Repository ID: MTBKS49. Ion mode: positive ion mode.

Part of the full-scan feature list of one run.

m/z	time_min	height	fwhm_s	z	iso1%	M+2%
542.928	2.17	7.3e1	3	-	-	-
239.962	2.17	6.6e1	3	-	-	-
249.929	2.17	5.6e1	6	-	-	-
410.894	2.17	5.4e1	4	-	-	-
236.932	2.17	5.0e1	4	-	-	-
518.927	2.17	4.5e1	5	-	-	-
482.825	2.17	4.4e1	5	-	-	-
389.943	2.17	3.7e1	4	-	-	-
284.959	2.18	1.2e2	8	-	-	-
244.938	2.18	6.3e1	8	-	-	-
212.932	2.18	4.0e1	6	-	-	-
350.989	2.18	3.9e1	6	-	-	-
240.928	2.19	1.5e2	4	-	-	-
321.048	2.19	8.2e1	5	-	-	-
242.928	2.19	3.7e1	6	-	-	-
147.950	2.20	1.2e2	3	-	-	-
186.980	2.20	9.8e1	5	-	-	-
323.044	2.20	3.6e1	4	-	-	-
254.159	2.21	1.3e2	2	-	-	-
297.079	2.21	4.3e1	7	-	-	-
382.838	2.23	3.6e1	4	-	-	-
380.839	2.26	4.0e1	7	-	-	-
154.967	2.27	7.6e1	6	-	-	-
286.140	2.29	7.1e1	6	-	-	-
182.964	2.30	7.1e1	64	-	-	-
186.983	2.31	8.6e1	6	-	-	-
382.844	2.31	5.1e1	9	-	-	-
386.846	2.32	3.9e1	4	-	-	-
177.057	2.32	3.5e1	6	-	-	-
208.061	2.34	3.5e1	4	-	-	-
339.062	2.35	4.8e1	4	-	-	-
193.002	2.36	1.3e2	5	-	-	-
321.096	2.36	1.1e2	4	-	-	-
305.118	2.36	8.7e1	4	-	-	-
189.995	2.36	7.2e1	4	-	-	-
194.997	2.36	6.7e1	3	-	-	-
164.072	2.36	5.4e1	3	-	-	-
297.085	2.36	5.1e1	21	-	-	-
186.003	2.37	9.2e1	5	-	-	-
142.989	2.38	6.3e1	5	-	-	-
